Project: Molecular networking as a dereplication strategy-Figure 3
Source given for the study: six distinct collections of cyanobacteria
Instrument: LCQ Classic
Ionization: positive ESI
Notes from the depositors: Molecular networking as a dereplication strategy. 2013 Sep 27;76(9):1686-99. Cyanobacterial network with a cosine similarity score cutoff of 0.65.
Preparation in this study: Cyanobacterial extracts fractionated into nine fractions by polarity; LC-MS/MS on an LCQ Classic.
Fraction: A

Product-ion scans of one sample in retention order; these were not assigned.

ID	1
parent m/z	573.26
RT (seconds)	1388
Peak m/z	height
220.82	635
229.34	401
242.60	164
300.80	155
313.41	200
361.73	193
471.74	273
472.49	194
480.85	338
565.03	999

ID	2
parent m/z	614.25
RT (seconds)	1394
Peak m/z	height
227.05	355
270.82	184
309.68	57
311.43	29
314.58	28
358.97	114
402.80	75
508.97	37
552.88	32
597.02	999

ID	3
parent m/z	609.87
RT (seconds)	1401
Peak m/z	height
263.65	70
284.51	181
298.34	185
307.60	136
321.44	98
324.33	40
325.40	36
354.74	999
372.11	67
582.66	61

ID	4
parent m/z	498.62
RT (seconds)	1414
Peak m/z	height
158.54	112
226.65	350
234.81	125
282.92	135
308.79	152
335.34	223
362.49	401
430.55	940
470.21	222
480.84	999

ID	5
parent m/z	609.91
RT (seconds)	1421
Peak m/z	height
298.48	78
305.45	103
307.70	145
321.41	81
325.25	128
354.81	999
367.18	68
372.48	78
488.70	185
576.78	83

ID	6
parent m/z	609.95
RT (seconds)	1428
Peak m/z	height
240.95	113
247.63	77
284.62	335
291.80	165
307.00	157
320.75	104
321.41	139
354.76	999
401.00	246
576.71	85

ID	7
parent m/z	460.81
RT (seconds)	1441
Peak m/z	height
133.99	121
188.02	30
218.73	999
242.70	262
424.66	33

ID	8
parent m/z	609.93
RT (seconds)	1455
Peak m/z	height
238.49	162
284.63	94
298.60	41
307.57	162
317.33	45
321.71	161
354.76	999
372.34	132
414.61	72
488.91	49

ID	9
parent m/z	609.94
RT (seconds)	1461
Peak m/z	height
238.56	146
268.78	74
284.56	71
298.40	110
307.55	118
321.23	59
323.16	60
325.25	169
354.79	999
372.79	63

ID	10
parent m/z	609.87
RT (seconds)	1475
Peak m/z	height
238.47	88
284.62	219
298.46	57
305.62	48
307.59	153
320.48	50
321.60	73
354.82	999
372.56	76
488.59	54

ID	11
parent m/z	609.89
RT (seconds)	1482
Peak m/z	height
238.40	153
261.24	40
284.51	43
291.49	49
298.54	93
307.37	123
321.42	116
325.08	66
354.80	999
372.52	77

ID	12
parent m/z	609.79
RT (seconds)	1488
Peak m/z	height
268.89	59
282.79	51
284.92	157
298.25	50
307.56	317
308.57	102
343.35	48
354.78	999
370.54	111
372.51	68

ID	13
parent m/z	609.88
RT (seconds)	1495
Peak m/z	height
238.67	140
268.04	91
284.68	109
291.77	71
298.53	174
307.71	225
321.38	138
354.82	999
372.57	58
441.63	101

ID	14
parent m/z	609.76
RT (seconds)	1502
Peak m/z	height
238.54	80
255.28	98
284.30	142
298.53	131
307.73	156
321.44	144
354.80	999
414.54	143
559.50	33
576.78	67

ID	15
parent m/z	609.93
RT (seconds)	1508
Peak m/z	height
238.05	79
284.70	103
291.88	49
305.47	48
307.74	246
321.49	88
354.82	999
400.83	48
488.71	84
591.90	75

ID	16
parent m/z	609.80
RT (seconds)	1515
Peak m/z	height
291.67	134
298.39	41
307.58	302
308.93	80
321.51	141
323.76	109
354.79	999
367.50	53
488.60	99
576.69	28

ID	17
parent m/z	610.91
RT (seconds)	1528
Peak m/z	height
238.83	163
284.64	122
298.61	101
307.69	160
310.17	79
321.40	94
354.79	840
355.85	999
370.57	84
415.86	144

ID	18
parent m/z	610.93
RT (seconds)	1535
Peak m/z	height
261.62	82
284.57	90
298.50	134
307.69	307
308.71	287
322.83	91
354.79	897
355.80	999
371.76	112
611.27	126

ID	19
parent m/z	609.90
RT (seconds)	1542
Peak m/z	height
250.87	63
268.67	44
284.60	186
307.64	253
321.54	94
325.37	90
339.12	45
354.76	999
395.26	63
610.27	132

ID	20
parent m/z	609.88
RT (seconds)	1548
Peak m/z	height
238.53	83
284.56	246
298.44	191
307.63	286
309.23	99
325.05	145
354.75	999
372.36	71
392.48	66
488.77	67

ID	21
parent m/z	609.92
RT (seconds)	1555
Peak m/z	height
238.49	100
266.74	50
284.66	187
291.71	116
298.47	47
307.70	439
308.94	72
321.68	70
354.77	999
395.70	115

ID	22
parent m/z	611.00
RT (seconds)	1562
Peak m/z	height
238.50	60
284.62	89
285.65	72
307.65	228
308.69	146
321.88	94
325.40	97
354.83	500
355.78	999
415.78	70

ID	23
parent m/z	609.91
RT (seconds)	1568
Peak m/z	height
238.42	134
267.04	89
284.73	165
291.80	54
298.53	69
307.72	360
321.33	118
324.08	104
354.83	999
441.57	70

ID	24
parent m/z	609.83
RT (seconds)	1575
Peak m/z	height
261.38	112
280.02	59
284.73	153
298.49	90
307.68	375
321.46	134
324.71	88
354.80	999
372.02	83
414.46	92

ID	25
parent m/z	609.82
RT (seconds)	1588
Peak m/z	height
238.45	133
307.75	107
320.97	148
325.49	119
354.87	999
370.75	79
372.45	58
414.53	90
506.55	55
576.58	83

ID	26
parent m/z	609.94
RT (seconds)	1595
Peak m/z	height
238.14	51
298.62	89
304.47	87
307.81	516
309.09	44
321.12	83
325.05	116
354.82	999
414.65	44
576.62	77

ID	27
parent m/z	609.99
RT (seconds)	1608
Peak m/z	height
238.75	64
268.87	47
284.69	160
291.79	50
298.59	96
307.56	299
309.30	46
321.47	103
325.10	79
354.79	999

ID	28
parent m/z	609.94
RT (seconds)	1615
Peak m/z	height
268.93	45
284.46	229
298.43	89
307.63	337
309.49	70
316.12	40
321.34	38
354.80	999
372.46	38
441.12	45

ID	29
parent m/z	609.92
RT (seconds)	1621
Peak m/z	height
238.35	83
284.12	124
284.80	113
291.86	125
298.49	149
307.64	398
308.57	98
321.41	213
325.17	80
354.78	999

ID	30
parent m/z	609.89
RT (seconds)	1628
Peak m/z	height
284.65	54
291.78	62
305.74	41
307.66	268
321.47	150
325.18	43
354.80	999
370.81	32
372.32	55
381.05	49
